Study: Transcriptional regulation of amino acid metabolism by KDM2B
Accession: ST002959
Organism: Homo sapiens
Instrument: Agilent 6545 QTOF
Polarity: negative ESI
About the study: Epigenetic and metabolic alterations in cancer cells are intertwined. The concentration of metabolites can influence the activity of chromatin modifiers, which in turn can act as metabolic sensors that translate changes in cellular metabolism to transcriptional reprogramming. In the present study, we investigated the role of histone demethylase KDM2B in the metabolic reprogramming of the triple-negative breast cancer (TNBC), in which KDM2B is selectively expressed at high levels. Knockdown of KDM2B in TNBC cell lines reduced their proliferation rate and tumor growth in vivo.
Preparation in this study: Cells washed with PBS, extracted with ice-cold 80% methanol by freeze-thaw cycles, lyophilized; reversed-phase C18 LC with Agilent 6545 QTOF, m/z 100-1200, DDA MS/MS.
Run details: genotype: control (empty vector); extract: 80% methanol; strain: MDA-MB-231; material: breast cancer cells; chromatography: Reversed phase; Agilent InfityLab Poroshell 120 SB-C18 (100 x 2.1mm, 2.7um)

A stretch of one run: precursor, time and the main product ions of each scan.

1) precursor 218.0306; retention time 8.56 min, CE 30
<pre>
59.0122 (1)
68.9939 (1)
86.0084 (2)
87.0053 (5)
112.9841 (4)
144.0318 (1)
145.0272 (1)
155.1073 (2)
157.0866 (4)
172.0277 (2)
173.0223 (3)
198.9803 (1)
200.0199 (1)
218.0316 (100)
</pre>

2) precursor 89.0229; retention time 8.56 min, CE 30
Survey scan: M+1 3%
<pre>
59.0122 (4)
71.1916 (3)
87.0069 (2)
89.0227 (100)
</pre>

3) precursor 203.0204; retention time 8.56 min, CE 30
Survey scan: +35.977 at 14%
<pre>
115.9198 (3)
129.0200 (6)
130.0157 (18)
157.0139 (32)
158.0113 (100)
159.8508 (2)
159.9542 (3)
174.0226 (2)
182.9859 (4)
</pre>

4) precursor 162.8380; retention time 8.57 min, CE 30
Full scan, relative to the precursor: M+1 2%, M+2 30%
<pre>
57.9317 (1)
72.0488 (1)
92.9941 (1)
101.0039 (1)
103.9193 (1)
118.9911 (7)
142.9913 (3)
160.8407 (1)
162.8384 (100)
</pre>

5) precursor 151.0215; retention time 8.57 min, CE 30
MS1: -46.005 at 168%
<pre>
92.9269 (7)
94.9247 (4)
104.0190 (14)
105.0161 (100)
107.0489 (2)
130.9927 (10)
</pre>

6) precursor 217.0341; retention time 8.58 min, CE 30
<pre>
59.0122 (2)
70.8996 (2)
86.0085 (4)
87.0051 (5)
112.9840 (3)
152.9960 (4)
155.1072 (5)
157.0866 (7)
159.8585 (1)
171.1008 (1)
172.0279 (3)
199.0229 (3)
200.0199 (2)
217.0335 (100)
</pre>

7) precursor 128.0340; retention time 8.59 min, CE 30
<pre>
54.8967 (10)
57.1718 (10)
70.5420 (35)
118.7561 (10)
128.0344 (100)
</pre>

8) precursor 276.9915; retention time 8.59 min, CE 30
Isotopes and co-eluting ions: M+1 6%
<pre>
130.0155 (23)
131.0125 (75)
144.0322 (13)
145.0289 (32)
146.0129 (3)
183.0048 (3)
192.9879 (100)
193.9937 (4)
212.9965 (6)
232.0481 (8)
233.0427 (17)
243.7554 (2)
258.0422 (4)
259.0398 (7)
</pre>

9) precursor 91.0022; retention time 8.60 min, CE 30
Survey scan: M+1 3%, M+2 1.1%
<pre>
53.9338 (30)
55.2374 (30)
60.6538 (32)
70.6528 (100)
72.5561 (37)
</pre>

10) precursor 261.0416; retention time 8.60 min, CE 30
<pre>
129.0202 (25)
130.0156 (100)
131.0126 (61)
216.0391 (2)
217.0334 (19)
218.0314 (24)
219.0272 (3)
243.0310 (10)
244.0261 (9)
261.0403 (11)
</pre>

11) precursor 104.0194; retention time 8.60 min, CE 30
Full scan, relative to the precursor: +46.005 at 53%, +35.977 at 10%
<pre>
87.9240 (100)
98.1347 (67)
99.0848 (85)
</pre>

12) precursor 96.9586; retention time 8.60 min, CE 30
<pre>
78.9576 (63)
79.9559 (4)
96.9586 (100)
</pre>

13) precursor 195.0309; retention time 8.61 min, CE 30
<pre>
89.0036 (21)
92.9278 (100)
107.9145 (7)
130.9914 (97)
147.9259 (8)
148.9172 (11)
154.9919 (17)
160.8408 (99)
164.8957 (7)
165.8923 (17)
174.9978 (17)
176.9016 (14)
193.0159 (9)
195.0281 (11)
</pre>

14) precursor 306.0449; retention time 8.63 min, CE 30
<pre>
130.0156 (12)
131.0128 (20)
173.0274 (12)
174.0226 (83)
175.0198 (100)
181.0066 (7)
192.9904 (5)
220.9836 (9)
244.0263 (13)
262.0393 (14)
263.0359 (7)
287.0398 (24)
288.0343 (68)
289.0290 (27)
</pre>

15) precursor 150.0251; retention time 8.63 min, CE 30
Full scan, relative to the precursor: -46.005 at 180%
<pre>
68.9944 (3)
78.9989 (3)
92.9278 (8)
93.9282 (4)
94.9256 (5)
104.0199 (66)
105.0161 (100)
122.9504 (3)
130.0156 (4)
130.9913 (10)
</pre>

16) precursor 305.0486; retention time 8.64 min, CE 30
<pre>
130.0156 (12)
131.0126 (14)
154.9919 (11)
173.0276 (33)
174.0226 (100)
175.0198 (46)
181.0070 (17)
220.9836 (20)
243.0314 (9)
261.0404 (14)
262.0393 (15)
286.0420 (10)
287.0399 (51)
288.0339 (40)
</pre>

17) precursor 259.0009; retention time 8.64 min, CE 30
<pre>
102.9476 (31)
128.0224 (12)
129.0202 (67)
130.0155 (51)
131.0126 (6)
146.9376 (100)
154.9919 (38)
174.9977 (73)
190.9270 (7)
195.0040 (21)
198.9803 (7)
216.0387 (20)
217.0335 (12)
242.0355 (12)
</pre>

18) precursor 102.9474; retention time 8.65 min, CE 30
<pre>
53.6468 (18)
59.0122 (29)
71.3188 (36)
87.9238 (100)
100.4067 (21)
</pre>

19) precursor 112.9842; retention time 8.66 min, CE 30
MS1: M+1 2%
<pre>
68.9945 (100)
112.9841 (5)
</pre>

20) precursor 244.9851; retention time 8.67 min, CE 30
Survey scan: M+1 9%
<pre>
67.9949 (2)
72.9664 (2)
87.0069 (3)
114.0231 (3)
115.0193 (8)
180.9880 (100)
201.0191 (2)
204.9888 (17)
218.0316 (2)
224.9977 (12)
228.9743 (3)
233.0268 (2)
</pre>

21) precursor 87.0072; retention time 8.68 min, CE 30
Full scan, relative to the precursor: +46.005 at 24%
<pre>
50.9013 (31)
87.0069 (100)
</pre>

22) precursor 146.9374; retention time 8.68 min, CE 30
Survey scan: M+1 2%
<pre>
61.0790 (6)
87.9242 (46)
90.9323 (13)
102.9475 (100)
103.9183 (7)
105.9347 (6)
</pre>

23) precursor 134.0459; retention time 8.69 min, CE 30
<pre>
72.8861 (5)
77.9720 (4)
92.0236 (6)
107.0353 (12)
134.0456 (100)
</pre>

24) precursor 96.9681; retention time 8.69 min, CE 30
<pre>
78.9576 (100)
79.9558 (6)
</pre>

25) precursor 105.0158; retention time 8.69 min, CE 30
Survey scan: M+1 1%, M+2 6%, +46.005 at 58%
<pre>
57.8348 (46)
67.0560 (44)
67.3292 (42)
68.4616 (50)
68.8219 (45)
71.5008 (100)
90.7377 (45)
</pre>

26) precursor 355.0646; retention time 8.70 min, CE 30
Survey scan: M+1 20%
<pre>
204.9887 (1)
218.1630 (1)
261.0247 (5)
262.0316 (8)
294.0195 (3)
355.0626 (100)
</pre>

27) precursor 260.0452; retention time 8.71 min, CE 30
<pre>
128.0238 (4)
129.0201 (57)
130.0156 (100)
131.0126 (25)
146.9377 (5)
154.9917 (7)
174.9980 (9)
216.0394 (9)
217.0334 (29)
218.0314 (10)
220.9836 (3)
242.0357 (7)
243.0310 (15)
260.0467 (9)
</pre>

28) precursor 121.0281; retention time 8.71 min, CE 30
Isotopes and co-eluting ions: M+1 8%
<pre>
66.0406 (2)
77.8911 (2)
82.0699 (2)
121.0284 (100)
</pre>

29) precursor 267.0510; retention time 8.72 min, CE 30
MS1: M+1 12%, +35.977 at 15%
<pre>
70.0267 (10)
114.0925 (2)
121.0286 (52)
127.9826 (2)
142.1068 (2)
163.0002 (3)
182.9860 (6)
206.9880 (5)
209.0454 (100)
210.0495 (6)
226.9924 (4)
247.0000 (3)
</pre>

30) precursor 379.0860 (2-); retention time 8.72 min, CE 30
<pre>
60.8834 (18)
70.4544 (33)
86.0231 (30)
92.4437 (18)
128.0334 (55)
143.0449 (58)
169.4297 (19)
224.1041 (30)
229.1354 (71)
254.0782 (25)
272.0886 (100)
304.0629 (63)
342.2401 (31)
523.9952 (21)
</pre>

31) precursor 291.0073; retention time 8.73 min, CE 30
<pre>
71.0897 (9)
130.0156 (12)
131.0126 (10)
145.0272 (7)
166.9921 (14)
186.9977 (100)
188.0008 (4)
202.9935 (5)
207.0047 (39)
210.9824 (7)
227.0119 (6)
230.9889 (12)
244.0263 (5)
245.0237 (4)
</pre>

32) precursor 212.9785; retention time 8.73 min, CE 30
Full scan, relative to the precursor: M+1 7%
<pre>
118.8986 (39)
119.8985 (9)
120.8961 (21)
134.8930 (27)
135.8942 (8)
136.8902 (20)
152.9963 (4)
166.8755 (10)
168.8721 (36)
168.9893 (100)
169.8806 (44)
172.9994 (4)
192.9883 (55)
200.8624 (6)
</pre>

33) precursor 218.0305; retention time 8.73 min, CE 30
<pre>
68.9944 (1)
86.0087 (2)
87.0052 (5)
112.9840 (4)
145.0288 (1)
152.9963 (1)
155.1055 (1)
170.9862 (1)
172.0282 (2)
173.0253 (3)
198.9829 (2)
200.0201 (2)
201.0164 (1)
218.0316 (100)
</pre>

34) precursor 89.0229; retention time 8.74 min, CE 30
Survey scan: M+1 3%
<pre>
51.0598 (2)
59.0126 (4)
60.9917 (3)
68.9434 (2)
71.0125 (3)
89.0227 (100)
</pre>

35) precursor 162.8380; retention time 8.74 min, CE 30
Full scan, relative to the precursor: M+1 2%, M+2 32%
<pre>
72.0464 (1)
83.9018 (1)
92.9941 (1)
118.9909 (7)
130.0156 (1)
139.9920 (1)
142.9914 (3)
160.8407 (1)
162.8384 (100)
</pre>

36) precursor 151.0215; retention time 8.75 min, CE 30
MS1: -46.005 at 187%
<pre>
71.0051 (3)
92.9269 (7)
94.9247 (4)
104.0199 (18)
105.0161 (100)
130.9927 (9)
136.0160 (3)
</pre>

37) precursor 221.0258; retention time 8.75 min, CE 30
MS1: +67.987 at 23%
<pre>
87.9240 (24)
99.9245 (51)
103.9193 (62)
115.9196 (82)
118.8985 (55)
134.8929 (30)
174.0234 (21)
175.0195 (70)
176.0189 (15)
176.9038 (43)
177.9125 (39)
184.8788 (25)
185.8747 (100)
208.8932 (35)
</pre>

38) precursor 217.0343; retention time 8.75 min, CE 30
<pre>
86.0089 (5)
87.0053 (7)
112.9840 (3)
130.0156 (1)
152.9964 (6)
155.1073 (3)
157.0865 (1)
171.1008 (2)
172.0281 (4)
176.9953 (1)
197.0037 (2)
199.0229 (2)
200.0199 (2)
217.0335 (100)
</pre>

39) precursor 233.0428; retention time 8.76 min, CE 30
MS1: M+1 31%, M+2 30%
<pre>
99.9246 (11)
101.0039 (9)
102.0039 (27)
103.0001 (30)
115.9197 (13)
146.0815 (9)
164.9258 (5)
169.0079 (6)
187.8713 (11)
188.0399 (5)
189.8679 (8)
192.9904 (16)
212.9965 (11)
233.0436 (100)
</pre>

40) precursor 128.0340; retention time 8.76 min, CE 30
<pre>
53.3518 (17)
56.0209 (19)
70.5403 (54)
75.4365 (18)
128.0333 (100)
</pre>

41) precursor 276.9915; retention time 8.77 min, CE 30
<pre>
130.0153 (21)
131.0125 (60)
144.0318 (9)
145.0286 (28)
192.9878 (100)
193.9911 (3)
212.9965 (7)
216.9910 (4)
232.0481 (9)
233.0439 (13)
236.9975 (3)
245.0237 (3)
258.0422 (3)
259.0398 (3)
</pre>

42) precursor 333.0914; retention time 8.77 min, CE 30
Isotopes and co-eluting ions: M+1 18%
<pre>
137.0708 (4)
149.0345 (6)
171.0585 (7)
209.0024 (5)
211.1242 (6)
229.0105 (3)
249.0153 (2)
255.1146 (100)
256.1191 (8)
288.0346 (2)
289.0294 (2)
314.0327 (4)
315.0274 (3)
</pre>

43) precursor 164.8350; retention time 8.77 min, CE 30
<pre>
93.0324 (2)
96.9685 (10)
102.0039 (2)
114.9959 (2)
119.0316 (2)
121.0286 (9)
136.9309 (35)
144.9891 (3)
147.0442 (5)
164.8354 (100)
</pre>

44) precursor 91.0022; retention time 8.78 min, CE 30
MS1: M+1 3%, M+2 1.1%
<pre>
50.4850 (24)
70.6540 (100)
</pre>

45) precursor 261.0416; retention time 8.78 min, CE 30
<pre>
129.0202 (24)
130.0156 (100)
131.0126 (57)
216.0392 (2)
217.0332 (17)
218.0313 (23)
219.0268 (4)
243.0311 (10)
244.0261 (8)
261.0400 (11)
</pre>

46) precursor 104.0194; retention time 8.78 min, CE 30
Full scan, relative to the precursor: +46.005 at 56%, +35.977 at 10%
<pre>
58.9937 (62)
65.7327 (58)
72.2318 (100)
87.9240 (89)
91.3425 (48)
</pre>

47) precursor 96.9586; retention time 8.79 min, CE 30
<pre>
70.9932 (1)
78.9576 (62)
79.9559 (3)
96.9586 (100)
</pre>

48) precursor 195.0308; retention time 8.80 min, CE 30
<pre>
61.0089 (9)
89.0036 (18)
91.9190 (7)
92.9277 (91)
107.9145 (9)
116.9997 (8)
130.9913 (100)
148.9172 (10)
154.9921 (25)
160.8408 (82)
165.8923 (18)
174.9978 (18)
176.9012 (27)
195.0307 (17)
</pre>

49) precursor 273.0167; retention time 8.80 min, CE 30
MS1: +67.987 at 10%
<pre>
59.0122 (14)
92.9941 (11)
129.0202 (10)
130.0156 (11)
149.0000 (13)
169.0078 (100)
180.9881 (10)
189.0122 (21)
192.9904 (11)
209.0196 (10)
212.9965 (14)
228.8856 (14)
229.8803 (39)
232.9830 (36)
</pre>

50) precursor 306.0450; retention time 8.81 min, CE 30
<pre>
130.0156 (11)
131.0128 (14)
173.0274 (13)
174.0228 (79)
175.0198 (100)
181.0066 (8)
201.0137 (5)
220.9836 (9)
244.0263 (10)
262.0397 (16)
263.0359 (7)
287.0399 (24)
288.0347 (60)
289.0293 (23)
</pre>

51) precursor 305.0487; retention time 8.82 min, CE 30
<pre>
130.0156 (14)
131.0126 (10)
154.9919 (11)
173.0275 (45)
174.0228 (100)
175.0197 (49)
181.0067 (15)
220.9842 (23)
224.9977 (8)
243.0314 (8)
262.0393 (10)
286.0420 (11)
287.0403 (48)
288.0342 (41)
</pre>

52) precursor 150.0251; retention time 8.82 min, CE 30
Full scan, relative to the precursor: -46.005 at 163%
<pre>
75.9562 (3)
78.9989 (6)
92.9269 (10)
94.9256 (5)
104.0198 (55)
105.0161 (100)
108.9998 (3)
130.0156 (9)
130.9913 (8)
</pre>

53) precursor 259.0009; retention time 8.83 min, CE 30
<pre>
102.9475 (41)
128.0238 (13)
129.0201 (76)
130.0156 (61)
131.0126 (6)
146.9375 (100)
154.9918 (36)
174.9976 (64)
190.9270 (5)
195.0048 (20)
198.9829 (7)
216.0381 (18)
217.0332 (15)
242.0355 (11)
</pre>

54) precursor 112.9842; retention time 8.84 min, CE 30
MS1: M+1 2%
<pre>
68.9945 (100)
112.9837 (5)
</pre>

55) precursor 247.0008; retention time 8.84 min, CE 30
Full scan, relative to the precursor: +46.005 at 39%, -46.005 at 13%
<pre>
68.9944 (13)
92.9942 (14)
94.9931 (24)
112.9840 (32)
115.0193 (10)
144.9908 (6)
173.0271 (13)
174.0228 (19)
176.9974 (100)
201.0222 (14)
202.0174 (29)
217.0333 (16)
218.0313 (21)
247.0000 (8)
</pre>

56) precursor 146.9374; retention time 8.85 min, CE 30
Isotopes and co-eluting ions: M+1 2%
<pre>
53.9504 (5)
58.9576 (6)
72.0499 (11)
87.9241 (47)
90.9315 (8)
102.9475 (100)
103.9193 (8)
</pre>

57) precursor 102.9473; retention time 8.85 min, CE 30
<pre>
59.9802 (38)
71.3857 (58)
87.9240 (100)
</pre>

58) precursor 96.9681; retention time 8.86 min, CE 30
<pre>
78.9576 (100)
79.9560 (6)
</pre>

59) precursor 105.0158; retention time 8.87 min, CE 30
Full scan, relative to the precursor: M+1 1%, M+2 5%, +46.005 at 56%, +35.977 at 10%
<pre>
54.8184 (55)
59.5970 (46)
62.7955 (45)
67.7928 (46)
71.5008 (100)
76.3793 (54)
83.1186 (47)
83.7497 (44)
90.2738 (46)
95.1092 (51)
</pre>

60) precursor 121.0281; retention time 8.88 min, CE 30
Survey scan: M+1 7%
<pre>
71.8438 (4)
121.0284 (100)
</pre>

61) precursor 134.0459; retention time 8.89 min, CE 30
<pre>
56.9428 (4)
59.4302 (5)
107.0353 (11)
134.0456 (100)
</pre>

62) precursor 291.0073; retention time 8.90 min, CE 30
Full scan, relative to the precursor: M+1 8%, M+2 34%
<pre>
71.0880 (5)
130.0156 (10)
131.0126 (12)
145.0272 (9)
166.9922 (13)
186.9976 (100)
188.0008 (6)
207.0049 (38)
210.9824 (9)
227.0119 (9)
230.9889 (10)
244.0300 (6)
255.8894 (5)
256.8862 (8)
</pre>

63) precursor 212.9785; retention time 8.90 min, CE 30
<pre>
118.8988 (33)
119.8985 (9)
120.8956 (26)
134.8930 (26)
136.8897 (17)
152.9963 (8)
166.8755 (7)
167.8840 (6)
168.8726 (40)
168.9893 (100)
169.8805 (48)
173.0015 (11)
192.9881 (71)
200.8624 (7)
</pre>

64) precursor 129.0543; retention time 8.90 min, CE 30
<pre>
98.4786 (100)
</pre>

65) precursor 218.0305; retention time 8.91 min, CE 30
<pre>
68.9944 (1)
86.0086 (3)
87.0053 (5)
99.9246 (1)
112.9841 (4)
144.0318 (1)
145.0272 (1)
152.9945 (1)
172.0273 (2)
173.0249 (3)
198.9803 (1)
200.0199 (2)
201.0164 (1)
218.0316 (100)
</pre>

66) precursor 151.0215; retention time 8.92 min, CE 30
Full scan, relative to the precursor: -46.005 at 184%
<pre>
92.9278 (9)
94.9247 (4)
102.9990 (3)
104.0199 (16)
105.0161 (100)
107.0489 (4)
122.9517 (3)
130.9927 (9)
136.0160 (5)
</pre>

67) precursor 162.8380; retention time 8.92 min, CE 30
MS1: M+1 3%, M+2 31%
<pre>
57.9609 (1)
92.9941 (1)
118.9910 (6)
142.9914 (2)
162.8384 (100)
</pre>

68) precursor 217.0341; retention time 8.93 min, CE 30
<pre>
71.0426 (2)
86.0087 (5)
87.0052 (6)
99.9246 (1)
112.9840 (3)
131.0126 (1)
152.9962 (5)
171.0307 (1)
172.0277 (4)
176.9953 (1)
197.0011 (1)
199.0229 (3)
200.0199 (2)
217.0335 (100)
</pre>

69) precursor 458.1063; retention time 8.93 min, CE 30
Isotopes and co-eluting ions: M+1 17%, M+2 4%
<pre>
71.0028 (4)
112.0737 (3)
118.0230 (2)
124.0058 (100)
149.9847 (8)
248.0342 (4)
291.9504 (3)
317.2719 (4)
340.0943 (7)
343.0401 (8)
366.0813 (3)
380.1322 (69)
381.1328 (8)
414.1199 (6)
</pre>

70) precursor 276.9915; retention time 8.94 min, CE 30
<pre>
130.0158 (22)
131.0126 (56)
144.0312 (10)
145.0289 (30)
146.0112 (4)
192.9879 (100)
193.9911 (3)
212.9965 (6)
216.9910 (2)
232.0447 (8)
233.0438 (10)
236.9975 (2)
258.0422 (3)
259.0398 (4)
</pre>

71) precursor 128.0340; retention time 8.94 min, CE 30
<pre>
70.8957 (25)
106.9230 (16)
128.0335 (100)
</pre>

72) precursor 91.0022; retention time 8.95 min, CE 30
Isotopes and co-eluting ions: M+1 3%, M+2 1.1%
<pre>
60.2814 (37)
70.6528 (100)
85.5026 (38)
</pre>

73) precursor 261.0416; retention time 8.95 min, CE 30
<pre>
129.0201 (25)
130.0156 (100)
131.0126 (58)
216.0391 (2)
217.0334 (18)
218.0314 (24)
219.0270 (4)
243.0314 (10)
244.0265 (9)
261.0402 (12)
</pre>

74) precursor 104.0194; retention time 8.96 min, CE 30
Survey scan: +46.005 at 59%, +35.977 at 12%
<pre>
72.2295 (100)
95.7520 (75)
</pre>

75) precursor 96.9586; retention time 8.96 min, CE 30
<pre>
78.9576 (58)
79.9559 (3)
96.9586 (100)
</pre>

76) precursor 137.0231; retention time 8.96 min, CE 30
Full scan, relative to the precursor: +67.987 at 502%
<pre>
92.9184 (95)
93.0332 (100)
108.0199 (19)
108.8984 (27)
137.0236 (46)
</pre>

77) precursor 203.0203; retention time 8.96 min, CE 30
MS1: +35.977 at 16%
<pre>
115.9195 (3)
116.9949 (2)
129.0201 (6)
130.0156 (16)
157.0138 (32)
158.0113 (100)
159.9547 (4)
174.0226 (3)
182.9862 (4)
</pre>

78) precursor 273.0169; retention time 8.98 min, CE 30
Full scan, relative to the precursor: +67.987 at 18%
<pre>
92.9941 (16)
129.0202 (15)
144.0318 (16)
169.0079 (100)
180.9881 (22)
189.0147 (34)
192.9904 (23)
196.1333 (20)
208.9823 (19)
212.9965 (23)
228.8856 (22)
229.8807 (40)
232.9830 (32)
252.9907 (21)
</pre>

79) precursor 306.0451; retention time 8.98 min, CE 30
<pre>
130.0156 (13)
131.0127 (15)
154.9919 (7)
173.0274 (13)
174.0227 (99)
175.0198 (100)
181.0066 (9)
220.9836 (7)
244.0263 (13)
262.0397 (15)
263.0359 (10)
287.0405 (22)
288.0348 (67)
289.0285 (19)
</pre>

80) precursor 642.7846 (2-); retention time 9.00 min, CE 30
<pre>
96.0076 (15)
128.0335 (100)
129.0662 (57)
146.0448 (19)
433.6999 (13)
440.2147 (14)
476.2327 (19)
482.2094 (23)
498.2185 (19)
546.7231 (59)
547.2329 (31)
568.7419 (28)
569.2474 (32)
903.4101 (12)
</pre>

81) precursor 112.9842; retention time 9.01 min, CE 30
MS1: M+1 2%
<pre>
68.9945 (100)
112.9843 (5)
</pre>

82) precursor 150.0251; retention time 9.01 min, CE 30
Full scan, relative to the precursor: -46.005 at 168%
<pre>
77.9825 (3)
78.9982 (5)
92.9269 (10)
94.9256 (3)
104.0197 (49)
105.0161 (100)
109.9406 (2)
130.0156 (6)
131.0126 (9)
135.0671 (3)
</pre>

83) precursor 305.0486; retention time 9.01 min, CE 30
<pre>
130.0156 (13)
131.0126 (13)
154.9919 (11)
173.0277 (44)
174.0228 (100)
175.0199 (50)
181.0066 (20)
201.0132 (17)
220.9839 (24)
244.0263 (11)
261.0404 (11)
286.0420 (12)
287.0407 (50)
288.0348 (43)
</pre>

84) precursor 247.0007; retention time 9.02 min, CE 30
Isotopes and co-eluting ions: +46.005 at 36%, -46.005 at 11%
<pre>
68.9944 (14)
92.9940 (12)
94.9931 (33)
112.9839 (42)
115.0193 (14)
173.0274 (10)
174.0226 (20)
176.9974 (100)
201.0219 (19)
202.0175 (22)
217.0331 (14)
218.0312 (16)
226.9924 (6)
247.0031 (12)
</pre>

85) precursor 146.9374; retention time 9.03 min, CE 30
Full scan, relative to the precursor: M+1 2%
<pre>
86.9438 (7)
87.9240 (50)
90.9323 (17)
102.9474 (100)
133.9073 (7)
</pre>

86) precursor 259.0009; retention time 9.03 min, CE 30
<pre>
102.9474 (30)
128.0224 (15)
129.0201 (74)
130.0156 (55)
131.0126 (6)
146.9375 (100)
154.9919 (39)
174.9979 (65)
195.0048 (14)
198.9829 (10)
216.0385 (22)
217.0335 (14)
218.9875 (6)
242.0355 (13)
</pre>

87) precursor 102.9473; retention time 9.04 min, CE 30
<pre>
58.4254 (26)
59.0122 (38)
71.3846 (61)
87.9240 (100)
91.4743 (28)
</pre>

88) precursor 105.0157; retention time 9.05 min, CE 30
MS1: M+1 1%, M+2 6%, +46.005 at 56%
<pre>
60.7188 (72)
72.2295 (100)
87.9240 (79)
</pre>

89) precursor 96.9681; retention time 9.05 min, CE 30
<pre>
78.9576 (100)
79.9558 (6)
</pre>

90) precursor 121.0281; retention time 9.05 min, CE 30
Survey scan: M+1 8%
<pre>
61.7859 (2)
71.5008 (3)
85.5881 (2)
96.8772 (1)
97.7174 (2)
121.0284 (100)
</pre>

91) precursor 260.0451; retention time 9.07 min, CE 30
<pre>
128.0238 (4)
129.0202 (54)
130.0156 (100)
131.0127 (28)
146.9377 (4)
154.9917 (8)
174.9977 (7)
187.0970 (5)
216.0388 (9)
217.0334 (28)
218.0310 (7)
242.0350 (8)
243.0307 (11)
260.0466 (10)
</pre>
